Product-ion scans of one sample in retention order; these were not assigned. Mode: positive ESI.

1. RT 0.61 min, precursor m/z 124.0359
84.955 9
95.054 15
98.971 11
119.035 14
124.036 100

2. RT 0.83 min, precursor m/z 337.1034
84.080 8
96.998 10
169.887 9
182.872 9
192.064 5
196.960 8
208.131 7
220.046 6
236.012 10
247.002 8
249.022 7
272.134 8
273.094 9
277.090 5
287.107 10
291.123 7
312.915 10
316.138 6
335.180 18
335.244 8
337.102 100

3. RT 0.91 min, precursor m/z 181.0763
97.062 42
110.910 51
116.962 33
124.051 100
140.071 58
149.048 71
155.082 69
158.022 47
158.975 36
159.971 47
163.040 73
174.986 47
175.964 60

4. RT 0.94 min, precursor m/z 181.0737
81.032 12
81.049 10
90.944 9
98.978 11
113.958 7
116.985 9
124.043 12
124.951 8
128.986 7
130.965 7
134.009 5
134.990 10
138.963 13
140.944 7
141.961 11
153.006 21
157.979 9
181.072 100

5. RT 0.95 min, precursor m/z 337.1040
135.963 5
142.065 5
163.074 8
178.014 4
202.118 7
203.106 7
205.005 4
223.081 3
251.132 3
253.135 4
256.230 3
257.030 2
258.077 3
264.118 5
265.084 5
285.924 2
292.129 7
313.203 3
319.173 5
330.992 3
331.227 3
335.090 4
337.104 100

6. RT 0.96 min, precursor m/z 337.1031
130.862 7
191.022 10
203.969 5
221.067 8
235.103 7
260.129 11
269.103 10
290.923 7
291.119 7
337.102 100

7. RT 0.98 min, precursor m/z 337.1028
129.102 8
166.077 13
201.116 6
208.001 5
237.904 5
250.985 6
268.964 5
277.024 9
291.125 6
291.192 6
295.018 8
323.316 6
337.106 100

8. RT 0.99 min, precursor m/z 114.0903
74.920 6
90.947 16
96.079 5
100.948 8
114.092 100

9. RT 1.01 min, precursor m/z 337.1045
98.096 9
182.030 4
183.051 6
201.111 4
203.081 5
209.076 5
211.103 5
225.147 3
252.910 6
260.042 4
260.078 7
290.105 4
295.077 8
303.101 6
310.852 5
312.139 9
318.157 4
322.129 3
332.162 7
335.067 16
335.184 4
337.105 100

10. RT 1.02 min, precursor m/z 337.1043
156.070 10
184.976 7
251.069 4
270.068 7
289.343 6
295.154 6
313.132 4
331.217 6
335.210 7
337.101 100

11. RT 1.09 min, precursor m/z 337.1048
170.068 9
191.123 7
235.097 8
236.091 7
251.012 7
259.073 6
280.042 9
290.969 5
306.129 6
315.104 4
321.101 11
335.118 7
335.180 7
337.103 100

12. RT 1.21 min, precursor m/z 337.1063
128.071 9
166.087 6
182.999 3
197.091 6
209.070 7
256.975 6
271.129 6
275.202 11
302.904 8
308.026 6
331.216 8
335.184 11
337.102 100

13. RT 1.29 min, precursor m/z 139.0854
83.061 11
96.068 17
96.996 9
98.975 20
100.031 11
111.091 17
113.018 8
116.981 8
124.047 7
124.067 13
125.060 8
137.037 9
139.086 100

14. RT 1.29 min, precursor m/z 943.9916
185.080 12
237.005 8
283.076 11
452.026 10
510.986 9
580.328 16
627.569 9
675.237 10
683.388 7
684.653 7
747.713 7
747.884 10
780.896 11
818.786 10
860.102 6
901.995 6
910.893 11
929.371 7
940.953 13
941.010 14
943.999 100

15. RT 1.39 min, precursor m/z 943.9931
248.984 9
306.989 8
408.840 4
473.975 7
477.945 5
550.842 5
551.957 7
572.779 5
612.782 4
617.211 8
628.432 7
658.504 9
727.844 7
739.459 11
771.490 12
808.701 7
810.047 5
831.156 7
831.272 4
832.143 5
943.990 100

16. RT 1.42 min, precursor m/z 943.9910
197.076 3
198.020 5
334.907 5
336.158 4
374.977 5
447.757 4
539.868 5
609.551 5
626.352 3
679.733 3
706.629 4
714.672 4
733.934 4
764.806 5
771.909 3
801.633 3
825.656 3
838.048 5
855.124 4
943.993 100

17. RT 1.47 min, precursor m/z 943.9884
196.942 7
250.890 5
285.918 7
327.011 9
329.081 7
354.831 6
405.938 6
431.821 7
449.960 8
486.026 7
538.280 4
543.930 5
584.791 6
595.027 6
621.946 5
662.747 4
727.502 11
741.848 4
742.654 6
745.983 6
749.912 6
780.949 5
811.053 6
832.806 7
908.706 9
924.484 4
926.797 4
943.996 100

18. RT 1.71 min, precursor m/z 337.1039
109.049 8
153.125 8
166.938 5
181.095 5
206.083 5
237.041 4
273.111 5
277.034 6
277.142 7
288.197 3
298.923 10
312.882 6
330.970 5
335.181 4
337.106 100

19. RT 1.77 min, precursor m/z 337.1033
117.996 11
262.134 8
314.918 5
321.122 11
331.210 6
335.161 6
337.102 100

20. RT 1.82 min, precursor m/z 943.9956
118.971 8
233.058 4
235.934 6
247.933 8
254.967 7
267.178 6
361.899 6
374.953 4
378.792 7
378.883 4
426.053 5
536.895 4
600.747 4
619.850 5
641.050 5
680.914 3
685.039 5
698.713 10
700.989 5
743.466 5
749.659 6
793.757 5
797.022 6
807.010 5
816.637 6
943.987 100

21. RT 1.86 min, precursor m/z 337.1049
96.095 9
205.095 8
216.086 8
224.225 12
276.026 11
295.165 12
314.945 8
337.104 100

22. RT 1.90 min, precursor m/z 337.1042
154.090 8
197.996 5
208.059 8
225.916 8
238.045 8
249.058 3
277.123 8
292.927 11
335.214 4
337.100 100

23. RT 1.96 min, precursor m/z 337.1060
120.085 5
133.036 5
145.007 4
154.053 6
159.115 4
170.954 6
182.153 7
212.997 7
224.070 4
273.184 5
294.960 4
301.176 7
314.210 6
331.202 5
335.146 3
335.299 11
337.106 100

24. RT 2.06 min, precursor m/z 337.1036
84.043 9
139.034 4
195.109 4
211.013 6
220.116 7
240.122 7
248.088 4
267.267 3
275.140 4
296.137 5
303.101 5
308.893 7
309.097 6
321.140 4
334.823 5
335.172 5
335.216 4
337.102 100

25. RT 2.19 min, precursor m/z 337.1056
116.071 8
120.079 9
123.057 6
129.096 11
159.055 11
169.062 5
175.053 8
189.123 10
198.071 6
201.099 10
225.032 8
236.136 6
250.110 9
272.041 8
281.092 12
294.135 10
295.081 10
317.148 5
319.191 12
335.112 6
335.176 7
335.338 12
337.101 100

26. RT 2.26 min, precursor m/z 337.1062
119.069 8
134.040 7
156.075 8
182.084 6
182.116 7
183.031 6
190.060 6
191.117 7
192.101 7
194.146 6
234.067 12
264.150 6
276.861 7
280.160 11
288.203 7
293.195 10
301.120 7
313.820 6
315.164 7
317.044 6
317.195 7
318.297 6
323.172 7
332.141 6
334.333 7
335.167 7
335.191 6
337.104 100

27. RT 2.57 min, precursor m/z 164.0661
83.072 5
117.065 3
124.047 4
130.056 7
133.031 3
146.033 4
164.065 100

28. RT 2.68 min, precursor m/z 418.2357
112.082 3
116.070 2
117.061 2
158.060 2
162.089 3
166.087 3
175.090 4
180.105 4
193.095 7
205.099 5
223.783 3
229.155 4
231.151 4
233.088 5
235.070 2
249.158 8
275.132 4
293.152 5
294.157 24
295.159 3
305.136 2
319.099 2
319.165 8
341.234 2
365.207 2
416.169 3
416.244 4
418.232 100

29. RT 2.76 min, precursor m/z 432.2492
108.078 15
119.083 14
148.071 39
148.096 11
159.090 20
169.076 13
171.086 12
173.118 13
180.103 18
181.097 12
193.096 100
194.084 11
194.101 17
205.102 28
206.096 14
207.120 12
225.063 13
228.056 13
241.101 12
242.198 12
263.182 30
264.188 15
307.158 24
308.171 16
319.161 17
325.051 18
328.094 11
432.251 91

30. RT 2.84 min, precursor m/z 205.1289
121.025 8
126.093 11
127.106 10
138.084 10
155.089 12
170.104 11
178.118 7
179.117 14
181.126 6
181.976 9
187.115 15
193.146 15
194.076 16
205.127 100

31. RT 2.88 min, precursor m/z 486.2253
107.047 9
138.092 11
164.104 9
168.064 11
182.078 21
190.092 9
192.102 63
193.104 9
193.142 9
257.118 13
295.132 37
303.136 11
303.172 13
304.117 11
332.116 10
345.143 23
346.149 12
347.120 12
349.140 46
404.075 9
440.225 12
450.216 12
450.873 9
455.228 9
466.201 10
468.204 30
484.205 12
486.221 100

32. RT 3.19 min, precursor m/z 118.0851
90.901 8
111.963 13
113.960 8
118.084 100

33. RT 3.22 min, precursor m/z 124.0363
112.039 13
116.003 13
124.038 100

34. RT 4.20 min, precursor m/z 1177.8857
215.179 4
243.210 4
247.169 4
339.268 10
357.279 100
358.283 22
359.285 3
375.290 6
785.594 26
786.598 13

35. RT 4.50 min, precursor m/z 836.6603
82.948 5
181.112 5
189.069 11
196.030 5
200.032 8
203.039 4
215.051 4
245.056 4
256.053 6
273.047 5
299.153 5
301.043 6
329.042 12
368.776 6
399.129 6
404.977 6
509.857 6
510.855 6
513.615 4
526.861 7
538.872 5
582.857 35
583.853 16
584.861 6
675.483 4
721.734 5
724.755 10
836.661 100

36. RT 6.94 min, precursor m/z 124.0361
123.048 7
123.073 8
124.036 32
124.086 100

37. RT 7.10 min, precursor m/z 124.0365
123.082 38
124.035 50
124.086 100

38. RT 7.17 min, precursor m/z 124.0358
123.066 5
123.088 15
123.893 7
123.961 5
124.035 14
124.086 100

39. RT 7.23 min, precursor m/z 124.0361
83.059 19
116.975 48
124.038 100

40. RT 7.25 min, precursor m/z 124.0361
83.055 31
88.003 78
98.006 18
99.006 36
124.036 100

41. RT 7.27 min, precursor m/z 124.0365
107.014 51
124.037 100

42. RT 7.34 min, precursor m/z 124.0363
78.999 26
124.037 100

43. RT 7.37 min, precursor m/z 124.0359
123.044 5
123.089 5
124.034 49
124.087 100

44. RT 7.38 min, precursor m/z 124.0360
123.079 11
123.962 6
124.037 38
124.086 100

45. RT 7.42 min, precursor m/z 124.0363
123.096 4
124.037 31
124.086 100

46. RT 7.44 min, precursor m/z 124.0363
83.066 70
115.964 42
124.038 100

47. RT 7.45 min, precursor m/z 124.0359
83.062 26
106.012 23
118.942 21
124.035 100

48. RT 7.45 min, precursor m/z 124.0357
112.040 23
115.971 21
124.033 100

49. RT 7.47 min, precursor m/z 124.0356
84.045 46
118.966 19
124.037 100

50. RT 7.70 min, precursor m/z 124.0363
123.079 8
123.103 8
124.036 46
124.086 100

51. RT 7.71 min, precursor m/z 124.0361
83.060 22
124.036 100
